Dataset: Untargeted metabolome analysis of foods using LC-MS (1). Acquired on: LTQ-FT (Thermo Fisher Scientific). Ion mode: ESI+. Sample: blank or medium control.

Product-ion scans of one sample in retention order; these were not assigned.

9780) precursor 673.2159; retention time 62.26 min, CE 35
655.078:100 658.245:76 663.900:54 645.125:39 411.418:31 629.971:29 617.100:26 628.966:23 650.446:19 329.749:15 580.625:14 601.341:13 309.015:12 342.025:10

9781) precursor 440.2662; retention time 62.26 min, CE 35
422.251:100 432.191:92 423.141:40 421.452:29 399.050:22 394.350:19 338.326:16 426.270:16 315.286:14 266.975:12 404.855:10 342.201:9 387.001:9 431.245:8 380.320:7 147.808:7 379.069:6 403.120:6 191.163:5 250.862:5 146.960:4 287.915:4

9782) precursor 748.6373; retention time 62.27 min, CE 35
720.371:100 711.192:28 730.906:28 712.526:9 705.277:7 632.156:6 664.744:5

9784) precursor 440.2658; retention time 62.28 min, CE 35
422.237:100 404.833:35 411.066:29 423.133:16 389.076:12 358.986:12 383.975:11 351.367:9 341.079:9 335.130:8 368.357:7 369.028:5 229.045:5 277.210:5 156.972:5 232.997:5 250.855:5 283.154:5 380.239:4 213.145:4 311.200:4 292.245:3

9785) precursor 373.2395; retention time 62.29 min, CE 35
355.306:100 354.251:14 356.382:13 327.246:13 240.015:8 337.180:8 338.227:7 325.666:6 277.036:6 279.133:4 309.984:4 212.127:4 197.003:4 204.971:4 267.270:3 225.199:3 323.313:3 165.163:3 221.052:3 187.032:3 284.874:3 268.914:2

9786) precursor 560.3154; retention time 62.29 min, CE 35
464.206:100 541.976:66 524.703:49 160.167:32 431.368:27 262.993:26 379.155:24 525.770:24 506.913:23 512.375:22

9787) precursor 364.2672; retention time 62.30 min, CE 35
346.115:100 137.183:60 252.814:51 329.119:51 328.030:42 347.299:39 138.939:35 113.115:35 322.878:34 286.896:28 293.171:28 277.291:26 135.017:25 297.281:23 270.774:22 295.138:21 123.113:19 165.059:16 217.223:15 179.015:14 272.020:13 322.108:13

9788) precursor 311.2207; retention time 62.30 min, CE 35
293.182:100 275.025:10 279.321:8 181.042:5 147.014:5 171.121:4 270.097:4 253.095:3 294.201:3 215.072:3 217.858:3 123.062:3 178.151:2 222.221:2

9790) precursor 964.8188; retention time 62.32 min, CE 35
392.049:100 870.066:49 680.481:47 307.777:38 759.131:25 869.413:19 945.785:19 920.179:17 359.687:12 387.147:10

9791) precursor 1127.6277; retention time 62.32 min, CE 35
483.727:100 1052.821:43 894.755:30 971.646:13

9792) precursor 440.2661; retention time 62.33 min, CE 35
422.159:100 372.207:53 351.435:39 192.166:30 390.820:27 415.197:21 340.909:18 283.965:18 197.769:16 421.088:16 173.105:14 268.323:13 404.782:12 353.432:11 312.178:11 355.243:11 167.069:10 229.256:10 278.998:8 162.046:8 423.413:8 316.201:8

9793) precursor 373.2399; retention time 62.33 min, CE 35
330.698:100 354.118:57 337.893:40 182.804:35 321.706:34 139.172:28 331.943:27 132.930:22 337.274:21 241.264:11

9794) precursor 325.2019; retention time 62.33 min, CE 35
269.204:100 268.186:38 307.059:27 279.182:4 283.069:3 223.090:2 264.747:2

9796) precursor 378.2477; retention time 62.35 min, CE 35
360.183:100 361.159:67 288.951:44 221.197:28 348.697:19 164.796:14 179.009:14 332.111:13 213.183:12 169.070:11 243.110:10 290.815:9 177.046:9 154.993:8 150.928:8 134.995:7 192.971:7 171.029:7 163.124:6 302.168:6 328.760:6 363.203:6

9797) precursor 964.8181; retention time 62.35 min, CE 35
596.388:100 887.950:24 583.465:14 736.214:13

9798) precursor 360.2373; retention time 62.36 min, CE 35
342.250:100 325.042:77 343.190:49 289.164:38 311.232:35 271.336:25 323.795:15 307.241:15 293.119:14 319.168:14 266.179:13 210.977:12 237.105:11 214.798:11 217.054:10 341.086:10 193.121:9 140.984:9 221.116:8 235.207:8 297.854:8 276.166:8

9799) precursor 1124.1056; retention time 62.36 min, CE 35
523.694:100 991.823:73

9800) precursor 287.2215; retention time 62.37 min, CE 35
269.119:100 246.165:10 241.261:9 278.229:9 251.278:5 174.924:5 225.034:4 256.762:4 242.767:4 270.005:3 162.841:3 228.900:2 187.229:2 116.980:2 147.109:2 151.183:2 145.024:2 222.910:2

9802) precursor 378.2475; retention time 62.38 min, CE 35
360.032:100 342.942:69 361.137:60 137.131:15 347.704:15 151.113:15 288.755:15 184.937:14 307.128:12 337.099:11 141.036:11 311.370:11 146.951:11 155.041:11 169.101:10 322.141:8 235.013:7 314.949:7 159.024:7 201.025:6 331.892:6 179.072:5

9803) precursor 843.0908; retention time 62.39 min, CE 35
825.744:100 784.992:78 798.358:57 824.783:54 623.428:46 717.046:40 649.012:34 614.378:33 797.289:33 732.584:26 609.678:23

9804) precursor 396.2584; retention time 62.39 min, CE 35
377.923:100 355.142:47 144.966:34 309.336:33 379.301:31 162.956:17 352.116:12 298.297:12 168.215:12 350.379:10 120.908:10 295.145:10 253.266:7 135.003:7 368.920:7 186.954:7 336.181:6 308.139:5 311.212:5 296.008:4 226.168:4 177.101:4

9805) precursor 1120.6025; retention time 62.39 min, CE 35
904.593:100 989.873:68 393.307:23 790.513:19 439.483:11 659.849:4

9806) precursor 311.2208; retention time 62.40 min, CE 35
293.231:100 215.124:11 275.236:11 283.189:9 208.911:8 294.938:6 180.821:6 247.309:5 137.065:5 251.289:5 257.143:4 252.890:3 211.162:2 143.129:2 269.764:2 267.329:2

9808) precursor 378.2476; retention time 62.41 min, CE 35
360.211:100 343.079:93 361.060:85 342.248:38 333.379:18 175.178:17 304.185:15 127.130:14 226.137:14 273.166:14 311.152:14 151.059:13 289.177:13 329.110:11 136.825:11 179.166:11 203.227:11 122.974:10 155.139:10 337.027:10 132.978:10 235.277:10

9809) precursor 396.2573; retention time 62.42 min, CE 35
378.221:100 170.970:31 336.346:28 361.069:16 221.080:16 334.257:10 121.851:7

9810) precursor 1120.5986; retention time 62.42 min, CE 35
1102.123:100 607.237:21 1031.087:9

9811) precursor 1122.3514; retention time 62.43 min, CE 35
990.135:100 878.015:46 890.136:35 969.908:31 991.085:24 778.130:21 790.042:20 891.199:17 1073.498:11 879.126:7 779.201:6 472.213:6 443.344:5 678.363:5 1104.054:5 433.964:4 980.079:4 545.322:3 645.943:3

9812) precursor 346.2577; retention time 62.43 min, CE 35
328.327:100 329.096:62 199.033:50 293.170:45 311.059:34 340.050:18 275.241:18 297.137:18 207.056:12 211.123:11 283.224:10 305.056:9 174.159:8 254.975:7 318.796:7 169.068:7 279.154:7 235.295:7 217.201:6 186.953:6 272.229:5 243.034:5

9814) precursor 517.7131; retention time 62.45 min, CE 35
326.875:100 179.081:72 213.194:53 467.508:35 443.232:32

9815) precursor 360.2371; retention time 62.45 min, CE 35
342.164:100 325.128:87 343.116:83 307.172:54 289.312:52 153.013:32 311.330:27 282.823:20 328.848:19 319.219:19 310.046:18 322.344:18 231.018:15 124.166:13 247.235:13 251.259:11 179.172:11 229.056:11 210.923:10 309.069:9 315.136:9 274.080:9

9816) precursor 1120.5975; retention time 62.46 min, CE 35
990.183:100 1064.666:37 325.273:34 423.339:27 986.422:14 1101.438:11 1066.570:6

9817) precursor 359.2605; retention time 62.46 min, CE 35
341.236:100 265.241:9 318.200:7 288.816:5 250.965:4 313.116:4 323.232:4 324.203:3 205.212:3 331.307:3 320.974:3 300.892:2 342.235:2 304.229:2

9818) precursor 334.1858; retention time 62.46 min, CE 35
227.127:100 285.319:80 277.317:67 202.236:61 316.964:60 167.005:54 299.220:51 224.913:51 100.895:48 239.139:38 315.850:35 139.113:34 290.264:23 165.040:23 204.045:23 249.946:15

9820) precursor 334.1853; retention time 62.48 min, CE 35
298.340:100 169.156:61 187.003:43 317.197:42 292.758:41 284.872:37 166.979:33 149.065:31 140.837:24 316.103:18 161.133:15 283.171:13 215.155:12 122.902:12 279.322:12 109.116:10 197.242:10 275.292:9 129.055:8 299.173:8 269.260:8 100.964:8

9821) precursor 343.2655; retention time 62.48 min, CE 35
325.243:100 307.142:5

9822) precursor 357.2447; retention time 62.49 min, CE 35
339.251:100 321.232:7 315.906:5 299.234:2 274.195:2 308.185:2

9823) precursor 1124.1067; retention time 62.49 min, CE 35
872.166:100 879.373:65 1105.936:33

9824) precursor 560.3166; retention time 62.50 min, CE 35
542.198:100 514.103:84 524.210:82 205.229:74 504.249:65 557.026:60 512.750:55 525.051:50 543.135:36 539.843:36 497.374:33 325.153:33 506.912:30 436.919:18 509.662:14 367.006:13 220.961:11 248.916:9 268.964:7 516.049:6

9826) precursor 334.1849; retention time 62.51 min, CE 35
285.286:100 303.118:50 107.114:46 148.997:39 316.810:37 236.938:33 211.039:22 298.136:21 96.896:20 145.015:17 289.263:16 281.115:15 168.913:14 221.804:12 267.071:12 315.725:11 167.096:11 205.049:10 140.942:9 116.087:8 244.884:8 204.151:5

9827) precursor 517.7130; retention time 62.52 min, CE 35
482.124:100 499.361:90 260.932:74 419.368:64 500.006:61 431.252:58 280.124:53 200.222:49 345.244:43 404.955:30 251.198:25 459.515:21

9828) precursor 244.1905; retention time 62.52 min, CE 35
226.115:100 227.059:3

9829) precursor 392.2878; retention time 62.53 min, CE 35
343.107:100 374.288:86 280.035:83 149.992:41 356.297:41 357.104:39 278.919:37 304.321:31 168.141:30 119.032:29 179.118:28 292.253:22 232.915:22 227.036:21 382.794:20 363.717:19 142.986:18 346.153:15 375.074:15 166.821:12 338.165:12 290.180:11

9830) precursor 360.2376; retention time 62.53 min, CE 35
342.309:100 289.183:98 343.008:67 325.123:61 341.663:60 324.121:44 231.149:40 311.211:38 249.159:28 293.231:16 265.248:16 269.236:16 239.266:15 222.958:14 307.352:14 183.061:13 193.200:12 283.151:12 179.078:11 256.106:11 271.235:10 237.155:10

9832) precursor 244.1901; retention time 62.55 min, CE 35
226.088:100 226.729:4

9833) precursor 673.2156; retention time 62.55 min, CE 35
652.186:100 658.020:86 599.766:33 654.957:28 533.241:21 547.624:19 355.052:15 373.205:15 413.331:10 499.265:9

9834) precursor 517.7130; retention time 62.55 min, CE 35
499.465:100 500.199:33 486.432:32 394.185:27 481.249:21 174.213:16 406.313:15 432.715:13 374.132:11 508.965:11 500.952:9 444.371:8 401.436:5 298.185:5 478.176:4 188.971:4 424.383:4 336.043:2

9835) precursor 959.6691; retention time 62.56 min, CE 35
936.363:100 944.655:76 551.180:62 922.094:45 581.944:45 361.271:34 941.530:31 914.407:21 439.514:21 950.058:14 869.370:13

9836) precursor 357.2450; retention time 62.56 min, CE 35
339.387:100 321.304:8 338.728:7

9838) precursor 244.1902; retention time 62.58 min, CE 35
226.135:100

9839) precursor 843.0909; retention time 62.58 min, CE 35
819.740:100 674.792:55 825.826:34 788.168:34 824.167:32 669.154:28 600.026:14

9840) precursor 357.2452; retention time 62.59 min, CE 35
339.242:100 321.231:8 315.893:6 313.689:3 227.261:2 269.193:2

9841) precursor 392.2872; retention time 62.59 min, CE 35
149.038:100 137.153:57 306.292:46 175.102:39 318.167:31 219.808:30 343.146:30 357.366:28 237.035:19 129.152:17 292.093:16 280.180:15

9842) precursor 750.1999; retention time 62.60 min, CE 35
729.023:100 430.870:48 634.010:47 731.092:41

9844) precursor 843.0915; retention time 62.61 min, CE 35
781.117:100 785.663:80 824.990:74 532.185:56 555.109:51 691.193:35

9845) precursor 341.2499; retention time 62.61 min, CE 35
323.232:100 267.224:4 305.239:3 277.080:3 191.031:2 297.247:2

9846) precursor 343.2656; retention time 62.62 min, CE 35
325.240:100 307.234:4 283.151:3 268.803:2 308.104:2 331.811:2

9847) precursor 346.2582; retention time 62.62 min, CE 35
329.116:100 328.257:95 251.105:66 275.333:52 315.351:38 122.920:32 141.168:21 247.042:19 282.350:17 136.983:17 209.148:16 279.106:14 106.890:13 161.093:13 211.080:12 175.033:12 287.178:10 298.256:9 147.028:9 311.004:7 223.138:7 225.068:6

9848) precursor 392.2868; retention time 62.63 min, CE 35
148.979:100 374.388:74 149.837:70 167.066:45 279.234:40 280.192:39 357.166:31 343.366:15 320.218:15 165.175:14 194.923:13 334.354:12 168.118:10 174.041:9 153.142:8 380.797:8 305.361:7 145.023:7 336.240:7 253.079:7 356.342:5 364.985:5

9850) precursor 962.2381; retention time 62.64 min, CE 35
578.096:100 649.467:22

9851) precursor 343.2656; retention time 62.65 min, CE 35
325.289:100

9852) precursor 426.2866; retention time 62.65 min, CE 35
380.106:100 368.226:51 408.184:34 392.290:32 407.339:31 367.089:19 377.216:19 327.183:17 409.422:15 231.186:13

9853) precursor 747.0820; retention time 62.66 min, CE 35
704.811:100 723.804:94 727.838:60 438.071:55 463.146:47 711.328:46 343.124:23

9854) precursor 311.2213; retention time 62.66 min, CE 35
293.266:100 275.090:10 270.324:7 237.142:6 252.981:5 212.999:4 155.094:4 140.825:4 265.041:3 153.135:3 241.130:3 207.164:3 116.858:2 171.004:2
